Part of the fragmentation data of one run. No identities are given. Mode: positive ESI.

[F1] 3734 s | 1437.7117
strong (>30%): 745.8379 796.9248 809.0503 1020.2286 1225.8221 1377.0461 1406.8303 1420.3743
medium (5-30%): 650.9299 1136.9534 1197.3560 1310.8149 1390.4460 1415.0317

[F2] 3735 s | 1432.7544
strong (>30%): 684.4666 712.7839 789.5752 815.8982 835.7797 1071.5853 1193.7970 1301.0286 1326.5382 1373.3386 1414.4760 1415.2227
medium (5-30%): 366.4467 819.5883

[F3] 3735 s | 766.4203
strong (>30%): 184.0733
medium (5-30%): 95.0852 120.9661 124.9996 146.9819 164.0083 279.2688 294.3154 295.3182 322.3460 323.3502 668.4763
weak (<5%): 121.1013 135.1168

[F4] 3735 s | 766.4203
strong (>30%): 707.6058 723.6267
medium (5-30%): 184.0292 625.6287 641.7309 668.5815 748.7772
weak (<5%): 406.3441 428.3123 603.6638 706.7304

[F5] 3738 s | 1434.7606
strong (>30%): 1374.0544 1399.2834 1417.3162
medium (5-30%): 571.5204 714.7151 827.9766 839.6177 872.5823 1014.8264 1110.9126 1132.4615 1162.7262 1372.8260 1416.4313

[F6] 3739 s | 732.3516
strong (>30%): 183.9792 591.7012
medium (5-30%): 340.3674 392.3348 393.3210 394.3174 714.7282
weak (<5%): 713.7172

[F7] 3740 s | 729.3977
strong (>30%): 335.4081 342.0652 351.4045 353.4367 390.4142 391.3359 392.3884 393.3844 669.5980 711.0204 711.8597 712.5534
medium (5-30%): 340.2393 670.6855

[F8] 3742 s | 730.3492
strong (>30%): 123.9552 184.0724 388.3917 622.1656 730.3593
medium (5-30%): 140.0661 202.0447 238.9648 246.2044 292.2514 335.1099 508.2860 522.6370 726.7133

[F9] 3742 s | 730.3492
strong (>30%): 392.3811 393.3685 713.8214
medium (5-30%): 339.3430 340.3563 365.4072 633.7916 712.7585
weak (<5%): 184.0484 607.7343 675.5161

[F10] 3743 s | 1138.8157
strong (>30%): 652.6995 976.6710
medium (5-30%): 634.7528 814.7256
weak (<5%): 814.0707 1120.8733

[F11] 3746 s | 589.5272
strong (>30%): 571.7480
medium (5-30%): 279.3465 307.3705 515.5414 529.5217 531.6215 543.7314 553.6047 571.0790 572.6952
weak (<5%): 473.7486 501.4898 530.4549 554.6601

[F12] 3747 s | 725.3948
strong (>30%): 351.3845 708.2697
medium (5-30%): 333.3929 340.0313

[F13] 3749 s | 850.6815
strong (>30%): 709.7493
medium (5-30%): 184.0298 790.7114 791.7303

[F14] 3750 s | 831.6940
strong (>30%): 183.9950 813.7614
medium (5-30%): 669.7371 787.6582 788.6473
weak (<5%): 668.7495 690.6613

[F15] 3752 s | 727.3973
strong (>30%): 333.2776 342.1033 351.4066 668.6944 709.8564 710.6541
medium (5-30%): 334.4070 340.0763 341.1212 364.4424 629.6921 667.7691 683.7746 708.9977

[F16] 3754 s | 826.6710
strong (>30%): 184.0199 687.7465
medium (5-30%): 184.9940 629.6597 666.8018 769.7061 785.6857 810.8337
weak (<5%): 186.0186 686.7906

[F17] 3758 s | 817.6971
strong (>30%): 184.0026
medium (5-30%): 184.9831 655.7200 799.7587
weak (<5%): 186.0666

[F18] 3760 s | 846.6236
strong (>30%): 164.0085 184.0734 387.2897 705.5787 787.5609
medium (5-30%): 120.9662 146.9820 397.3673 460.3557 641.5871 661.6130 663.5687 683.5970 803.5563

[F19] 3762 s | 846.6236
strong (>30%): 460.3564 661.6459 705.6606 787.6147
medium (5-30%): 387.2657 803.5660 828.7212

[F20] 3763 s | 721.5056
strong (>30%): 184.0178
medium (5-30%): 184.9905 423.5121 580.6227 703.8254
weak (<5%): 660.8339 661.7235 702.7927 704.7925

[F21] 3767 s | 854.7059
strong (>30%): 184.0734 671.6149 795.6072
medium (5-30%): 185.0773 186.0782 670.6113
weak (<5%): 146.9819 794.6041

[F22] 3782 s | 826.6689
strong (>30%): 184.0005 685.7072
medium (5-30%): 627.6311 664.7379 766.7128 767.7083

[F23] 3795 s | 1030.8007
strong (>30%): 120.9659 330.2815 428.2541 603.5311 625.5204 868.7123
medium (5-30%): 184.0731 265.2546 412.4104 601.5210 611.6821 660.5270 677.3808 958.4398

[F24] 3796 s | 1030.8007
strong (>30%): 428.3078 723.5575 970.9307 971.8860 1012.8798
medium (5-30%): 426.2733 625.6426 721.6567 725.6397 848.7326 868.8986 869.7305 977.7209 1013.7303

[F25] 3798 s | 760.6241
strong (>30%): 619.6557
medium (5-30%): 184.0085 340.3271 364.2946 365.2966 392.3266 393.3203 394.3381 420.3661 421.3584 422.3402 742.6617
weak (<5%): 366.2820 396.3868

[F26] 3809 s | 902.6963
strong (>30%): 183.9829
medium (5-30%): 592.5475 842.6758 843.7659
weak (<5%): 719.8134 841.7387 884.8485

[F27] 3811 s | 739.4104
strong (>30%): 347.3609 365.3784 619.6462 722.3909
medium (5-30%): 339.9457 592.6118 593.6234 614.6511 615.6932 618.6122 640.6055 641.6886 720.6420 721.6124

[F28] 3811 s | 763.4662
strong (>30%): 184.0734
medium (5-30%): 185.0771 322.0146
weak (<5%): 95.0853 97.1010 109.1011 146.9821 186.0776

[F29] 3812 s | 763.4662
strong (>30%): 184.0167 389.4201 407.4265 621.6848
medium (5-30%): 185.0149 283.0040 322.0135 578.6233 617.6877 622.7159 639.6532 665.6500 745.9729 746.6447

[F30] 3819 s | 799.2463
strong (>30%): 184.0733
medium (5-30%): 146.9819 185.0770 593.5861 739.5599
weak (<5%): 615.5671 740.5643

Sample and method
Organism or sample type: Homo sapiens
MS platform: LTQ Orbitrap Velos
Preparation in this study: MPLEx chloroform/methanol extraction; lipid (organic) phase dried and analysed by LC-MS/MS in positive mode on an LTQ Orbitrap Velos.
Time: 24 hours
Treatment: mock infection
Method: lipidomics, positive mode
Material: Calu-3 2B4 cells
Project: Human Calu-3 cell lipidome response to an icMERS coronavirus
